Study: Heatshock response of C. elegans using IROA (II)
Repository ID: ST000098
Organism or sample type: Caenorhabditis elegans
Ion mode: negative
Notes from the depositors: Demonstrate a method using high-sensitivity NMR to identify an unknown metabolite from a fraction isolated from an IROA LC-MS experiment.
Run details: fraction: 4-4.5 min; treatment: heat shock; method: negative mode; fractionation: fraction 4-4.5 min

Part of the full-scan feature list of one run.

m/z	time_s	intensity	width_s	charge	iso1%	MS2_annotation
115.0034	153	6.2e6	6	-	-
119.0167	153	4.1e6	6	-	-
118.0135	153	2.6e6	6	-	-
116.0068	153	2.0e6	6	-	-
140.0476	153	1.4e6	5	-	-
182.9904	153	1.3e6	6	-	-
135.0309	153	1.3e6	6	-	-
187.0039	153	8.2e5	6	-	-
248.9595	163	7.9e5	73	-	-
146.9381	164	2.6e6	118	-	-
310.9298	164	8.3e5	73	-	-
258.9148	164	7.4e5	75	1	5
134.8649	170	1.7e6	22	-	-
190.9278	172	4.1e6	118	-	-
180.8990	173	7.5e5	73	-	-
91.0039	177	1.1e7	25	-	-
257.0269	177	1.1e6	6	-	-
117.0191	178	4.7e7	6	-	-
121.0322	178	3.9e7	6	1	1
120.0289	178	2.2e7	6	-	-
118.0225	178	1.2e7	6	1	3
119.0256	178	8.5e6	6	-	-
185.0060	178	2.0e6	7	-	-
261.0401	178	1.8e6	6	-	-
189.0195	178	1.7e6	7	-	-
200.9710	178	1.3e6	7	1	25
206.9879	178	1.2e6	7	1	25
260.0368	178	9.8e5	6	-	-
211.0014	178	9.4e5	7	-	-
76.0394	178	9.4e5	6	-	-
188.0161	178	9.2e5	7	-	-
73.0293	178	9.1e5	6	-	-
204.9843	178	9.0e5	6	-	-
264.0502	178	7.3e5	5	-	-
216.9432	178	7.3e5	6	-	-
137.0352	184	1.1e7	6	1	1	C6H5N2O2-
242.9425	184	2.5e6	41	-	-
310.9298	184	8.9e5	39	-	-
248.9595	184	7.8e5	40	1	6
158.9780	184	7.8e5	119	-	-
138.0386	184	7.4e5	6	1	10
174.9554	185	1.2e7	119	-	-
91.0039	185	1.0e7	6	-	-
180.9727	191	3.0e6	42	1	3
152.9780	191	1.3e6	42	-	-
151.0256	193	4.4e6	5	-	-
156.0424	193	3.7e6	6	-	-
152.0290	193	1.2e6	5	-	-
155.0391	193	1.2e6	6	-	-
126.9046	196	9.8e5	45	-	-
91.0039	197	1.0e7	7	-	-
209.1037	197	2.0e6	7	-	-
211.1103	197	1.6e6	7	1	8
210.1070	197	7.2e5	7	-	-
134.8649	203	1.6e6	19	-	-
89.0246	213	1.5e6	6	-	-
257.0833	216	8.3e5	5	-	-
248.0531	216	8.1e5	5	-	-
103.0404	217	1.2e6	8	1	9
176.8427	217	9.3e5	8	-	-
178.8424	218	7.1e5	8	-	-
164.0573	220	1.1e7	3	-	-
170.0773	220	1.0e7	3	-	-
169.0740	220	4.4e6	3	-	-
165.0604	220	3.6e6	3	-	-
191.0192	220	1.1e6	5	1	9
360.0704	222	1.0e7	3	-	-
370.1037	222	8.4e6	3	-	-
361.0740	222	5.9e6	3	-	-
369.1004	222	5.3e6	3	-	-
303.1410	222	3.1e6	3	-	-
294.1110	222	8.6e5	3	-	-
161.0450	223	5.7e6	6	-	-	C6H9O5-
312.0939	223	4.0e6	3	-	-
322.1275	223	3.6e6	3	-	-
167.0652	223	1.8e6	5	-	-
153.0318	223	1.5e6	3	-	-	C4H10O4P-
162.0484	223	1.4e6	5	-	-
166.0622	223	1.0e6	6	-	-
134.0468	223	8.0e5	5	-	-
139.0635	223	7.7e5	5	-	-
346.0554	223	7.5e5	6	-	-
313.0970	224	5.2e6	4	1	31
330.0975	224	1.8e6	3	-	-
292.1170	225	4.5e6	3	-	-
282.0833	225	4.0e6	3	-	-	Guanosine, C10H13N5O5 [M-H]-
291.1136	225	3.3e6	3	-	-
329.0915	225	2.2e6	5	-	-
283.0868	225	2.2e6	3	-	-
178.9568	225	1.1e6	5	-	-
267.0728	226	7.4e7	5	-	-
277.1062	226	6.2e7	5	1	12
268.0766	226	4.8e7	5	1	23
276.1028	226	4.1e7	5	-	-
275.0996	226	1.5e7	5	-	-
274.0962	226	7.2e6	5	-	-
102.9760	226	6.5e6	5	-	-
273.0928	226	4.0e6	5	-	-
272.0894	226	3.0e6	5	-	-
128.9746	226	1.5e6	8	-	-
147.0295	226	1.4e6	7	-	-
271.0860	226	1.2e6	5	-	-
140.0469	226	1.1e6	5	-	-
335.0599	226	1.1e6	5	-	-
135.0304	226	1.1e6	5	-	-
345.0938	226	1.0e6	5	-	-
219.0767	227	2.7e6	3	-	-
230.1136	227	2.1e6	5	-	-
229.1102	227	1.3e6	3	-	-
180.0522	228	7.3e7	3	-	-
186.0721	228	7.3e7	3	-	-
129.0190	228	3.3e7	5	1	6
185.0688	228	3.0e7	3	-	-
325.1064	228	2.5e7	3	-	-
181.0555	228	2.4e7	3	1	15
326.1098	228	1.3e7	3	-	-
91.0039	228	1.1e7	8	-	-
182.0454	228	7.8e6	3	-	-
361.1116	228	7.0e6	3	-	-
184.0655	228	5.2e6	3	-	-
336.1433	228	5.2e6	3	-	-
335.1399	228	4.7e6	3	-	-
190.0721	228	2.9e6	3	-	-
378.0583	228	2.5e6	5	-	-
183.0486	228	2.5e6	3	-	-
85.0296	228	2.0e6	3	-	-
379.0616	228	1.8e6	5	-	-
391.1018	228	1.7e6	5	-	-
390.0984	228	1.7e6	5	-	-
333.1332	228	1.5e6	3	-	-
189.0687	228	1.4e6	3	-	-
606.2134	228	1.2e6	3	-	-
389.0952	228	1.1e6	5	-	-
607.2167	228	1.1e6	3	-	-
332.1300	228	8.9e5	3	-	-
196.0468	228	8.0e5	3	-	-
202.0671	228	7.0e5	3	-	-
248.0392	229	3.0e6	4	-	-
254.0594	229	2.9e6	4	-	-
178.0729	229	1.9e6	3	-	-
160.0610	229	1.2e6	3	-	-
253.0561	229	1.2e6	4	-	-
184.0930	229	1.0e6	3	-	-
249.0426	229	9.7e5	4	-	-
316.0296	229	7.0e5	4	-	-
309.1116	231	4.0e7	5	-	-
310.1149	231	2.2e7	3	1	28
320.1482	231	9.1e6	3	-	-
319.1449	231	7.8e6	3	-	-
318.1415	231	4.5e6	3	-	-
361.0634	231	2.4e6	5	-	-
317.1382	231	2.2e6	3	-	-
311.1077	231	1.6e6	5	-	-
316.1348	231	1.5e6	3	-	-
315.1317	231	1.1e6	3	-	-
314.1282	231	9.5e5	3	-	-
174.0766	231	8.8e5	3	-	-
142.0505	231	7.7e5	3	-	-
147.0658	232	3.9e6	5	-	-
283.0674	232	1.2e6	5	-	-
201.1238	232	8.6e5	5	-	-
207.1439	232	7.7e5	5	-	-
341.0631	234	5.2e6	5	-	-
352.0999	234	4.1e6	5	-	-
351.0966	234	3.9e6	5	-	-
342.0664	234	2.8e6	5	1	27
350.0933	234	2.2e6	5	-	-
349.0899	234	1.2e6	5	-	-
191.0379	234	7.5e5	5	-	-
395.0586	235	2.6e6	5	-	-
407.0982	235	2.0e6	5	-	-
406.0945	235	1.6e6	5	-	-
396.0624	235	1.5e6	5	-	-
257.0770	235	1.4e6	3	-	-
190.9278	235	1.4e6	11	-	-
394.0530	235	1.2e6	5	-	-
408.1029	235	1.2e6	5	-	-
296.0988	235	1.0e6	3	-	-
176.8427	235	8.1e5	11	-	-
267.1106	235	7.7e5	3	-	-
258.0802	235	6.9e5	3	-	-
242.9426	235	6.8e5	11	-	-
131.0345	236	2.3e7	5	1	10	C5H7O4-
136.0513	236	1.0e7	3	-	-
157.0708	236	7.0e6	3	-	-
135.0480	236	3.1e6	5	-	-
156.0676	236	2.3e6	3	-	-
152.0541	236	2.1e6	3	-	-
180.0660	236	1.6e6	3	-	-
189.0961	236	1.4e6	5	-	-
188.0925	236	1.0e6	5	-	-
146.9382	236	1.0e6	11	-	-
189.0399	236	7.7e5	3	-	-
154.0696	236	7.3e5	3	-	-
151.0508	238	6.5e6	5	-	-
115.0398	238	6.4e6	6	-	-
120.0564	238	5.6e6	6	-	-
119.0531	238	1.6e6	6	-	-
116.0461	238	1.4e6	5	1	16
121.0627	238	1.4e6	5	-	-
